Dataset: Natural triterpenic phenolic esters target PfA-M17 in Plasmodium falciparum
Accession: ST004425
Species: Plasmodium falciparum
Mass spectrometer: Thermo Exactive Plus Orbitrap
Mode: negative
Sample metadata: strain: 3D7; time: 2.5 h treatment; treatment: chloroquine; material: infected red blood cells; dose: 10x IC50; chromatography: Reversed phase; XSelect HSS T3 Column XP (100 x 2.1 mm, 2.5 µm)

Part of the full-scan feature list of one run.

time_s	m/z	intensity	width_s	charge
378	96.969	5.3e8	2	-
380	164.071	2.8e7	7	1
380	262.047	7.8e6	8	1
380	96.969	5.4e8	3	-
381	96.969	5.8e8	2	-
382	87.045	6.1e6	4	-
384	96.969	6.0e8	5	-
384	176.935	8.4e7	18	-
386	96.969	6.1e8	2	-
386	87.045	6.4e6	2	1
386	194.946	2.6e8	21	-
387	96.969	6.0e8	3	-
388	96.969	6.5e8	5	-
388	176.935	9.4e7	5	-
388	87.045	6.2e6	2	-
390	96.969	6.2e8	2	1
391	96.969	6.4e8	3	1
391	194.945	3.0e8	3	-
391	87.045	6.6e6	5	-
394	96.969	6.4e8	3	-
394	87.045	6.3e6	5	-
396	96.969	6.5e8	3	-
396	194.945	3.2e8	9	-
398	96.969	6.0e8	2	1
398	96.969	6.0e8	3	1
399	96.969	5.9e8	2	1
399	176.935	8.1e7	7	-
401	87.045	6.2e6	5	-
401	96.969	6.3e8	6	-
402	96.969	6.2e8	2	-
402	194.945	3.5e8	5	-
402	87.045	6.1e6	2	-
404	194.950	6.5e6	4	-
406	96.969	5.9e8	3	-
406	96.969	6.0e8	2	-
407	96.969	6.0e8	3	-
407	176.935	8.3e7	3	-
407	87.045	6.1e6	6	-
407	194.945	3.5e8	5	-
409	96.968	2.3e7	6	-
409	87.045	6.1e6	6	1
409	176.935	8.8e7	2	-
410	87.045	6.1e6	4	1
410	96.969	6.2e8	2	-
410	176.935	8.7e7	2	-
410	196.950	6.2e6	5	-
413	96.969	6.6e8	4	-
413	87.045	6.3e6	5	-
414	176.935	9.3e7	6	-
414	96.969	6.2e8	2	-
415	194.945	3.9e8	9	1
415	390.899	4.6e7	60	1
415	96.969	6.5e8	3	-
415	292.922	2.0e8	55	-
415	488.875	1.4e7	60	-
416	87.045	6.2e6	3	-
417	194.946	3.9e8	3	-
417	196.950	6.3e6	5	-
418	87.045	6.5e6	3	-
419	96.969	6.0e8	3	1
421	96.969	6.1e8	2	1
421	87.045	6.5e6	3	-
421	176.935	9.0e7	11	1
422	194.945	3.8e8	11	-
424	96.969	5.7e8	5	-
424	87.045	7.0e6	11	-
426	96.969	4.5e8	3	1
427	96.969	4.7e8	4	1
431	454.975	1.1e7	11	1
432	96.969	3.2e8	3	-
432	259.021	5.5e7	11	1
432	356.998	2.5e7	11	1
433	96.969	3.0e8	3	-
435	96.969	3.0e8	5	1
436	87.045	6.8e6	6	-
437	96.969	2.9e8	2	-
438	96.969	2.8e8	2	-
441	96.969	2.9e8	7	1
442	87.045	6.8e6	11	-
443	96.969	2.3e8	3	1
446	96.969	2.0e8	5	-
449	96.969	9.1e7	2	-
450	96.969	1.1e8	4	-
451	87.045	6.3e6	3	-
452	387.009	9.4e6	6	1
453	289.032	2.6e7	7	1
454	96.969	5.6e7	5	-
456	304.114	1.0e7	8	1
457	96.969	3.0e7	7	-
457	229.011	1.4e7	7	1
458	132.946	7.8e6	7	-
460	96.969	1.7e7	3	-
463	171.006	4.4e7	2	1
463	200.097	6.1e6	7	-
468	146.045	7.2e6	2	-
469	184.001	8.3e6	2	1
470	89.024	5.8e7	2	-
470	146.045	1.7e7	7	1
470	184.001	1.4e7	2	1
471	89.024	7.6e7	4	1
473	89.024	1.1e8	3	1
473	89.024	1.0e8	5	1
474	89.024	7.3e7	3	1
480	256.160	3.6e7	23	-
482	258.156	2.4e7	23	-
488	128.035	2.0e7	2	-
490	128.035	5.6e7	2	1
491	128.035	5.1e7	5	1
494	200.097	8.9e6	50	1
494	87.045	5.9e6	8	-
498	87.045	6.6e6	5	-
498	89.024	6.5e6	11	-
501	89.024	6.6e6	4	-
501	96.969	5.9e6	4	-
502	89.024	6.5e6	7	-
502	96.969	6.0e6	16	-
504	87.045	6.9e6	4	-
505	87.045	6.8e6	3	-
507	141.016	6.8e6	4	-
507	87.045	6.0e6	2	-
509	203.082	8.7e6	6	1
509	87.045	6.5e6	2	-
510	141.016	7.7e6	4	-
511	247.092	7.7e6	7	1
514	141.016	7.5e6	8	-
514	87.045	6.9e6	4	-
516	87.045	7.3e6	5	-
520	306.075	1.8e8	11	1
521	613.158	1.0e7	8	1
521	87.045	6.7e6	5	-
522	307.078	2.0e7	2	-
522	308.071	8.0e6	11	1
524	87.045	6.9e6	3	-
527	141.016	9.6e6	5	-
531	87.045	6.7e6	4	-
537	141.016	1.4e7	4	1
538	87.045	7.7e6	15	-
546	141.016	1.5e7	12	-
548	124.983	5.8e6	2	-
550	87.045	6.2e6	2	-
551	87.045	6.8e6	5	-
552	124.983	1.8e7	6	1
553	124.983	1.8e7	5	1
555	146.965	1.2e7	3	-
556	146.965	1.2e7	10	-
557	155.009	6.1e6	2	-
560	141.016	1.3e7	7	-
560	155.009	8.5e6	4	1
562	87.045	7.6e6	4	-
562	87.008	7.4e6	7	-
564	103.040	6.1e6	2	-
565	141.016	1.7e7	9	-
568	87.045	7.8e6	7	1
569	141.016	1.7e7	11	1
570	87.008	1.2e7	2	-
570	103.040	6.9e6	9	1
572	249.054	1.2e7	5	1
575	317.057	1.6e7	11	1
585	662.099	7.9e7	9	1
585	662.600	1.4e7	8	1
590	214.181	9.1e6	2	1
596	141.016	1.3e7	7	-
599	214.181	2.8e7	8	1
602	214.181	3.1e7	3	-
604	214.181	3.7e7	3	-
610	141.016	1.4e7	21	-
611	214.181	4.1e7	6	1
618	323.027	6.9e7	8	1
620	214.181	4.0e7	9	1
624	214.181	4.6e7	6	1
624	141.016	1.5e7	6	-
627	141.016	1.4e7	26	-
630	347.039	3.8e7	4	1
630	362.050	1.1e7	4	1
632	261.037	8.0e7	4	1
632	317.057	2.5e7	5	1
632	259.022	1.5e7	6	1
632	217.002	6.8e6	3	-
632	483.183	6.0e6	5	1
635	261.078	7.1e6	10	1
636	217.002	1.3e7	4	1
638	248.032	7.2e6	5	1
650	141.017	8.3e6	4	-
652	214.181	2.1e7	8	1
655	141.017	8.1e6	4	-
656	217.002	5.9e6	4	-
657	214.181	2.3e7	2	1
663	214.181	2.3e7	6	1
664	117.019	1.0e7	2	-
665	117.019	2.3e7	2	-
668	117.019	9.2e7	3	1
670	117.019	8.6e7	5	1
671	117.019	4.8e7	3	-
672	177.076	6.1e6	5	-
674	214.181	2.7e7	6	-
676	372.140	7.1e6	6	1
676	233.102	5.8e6	6	-
678	214.180	3.3e7	6	-
678	177.076	6.5e6	12	1
682	214.181	3.3e7	2	1
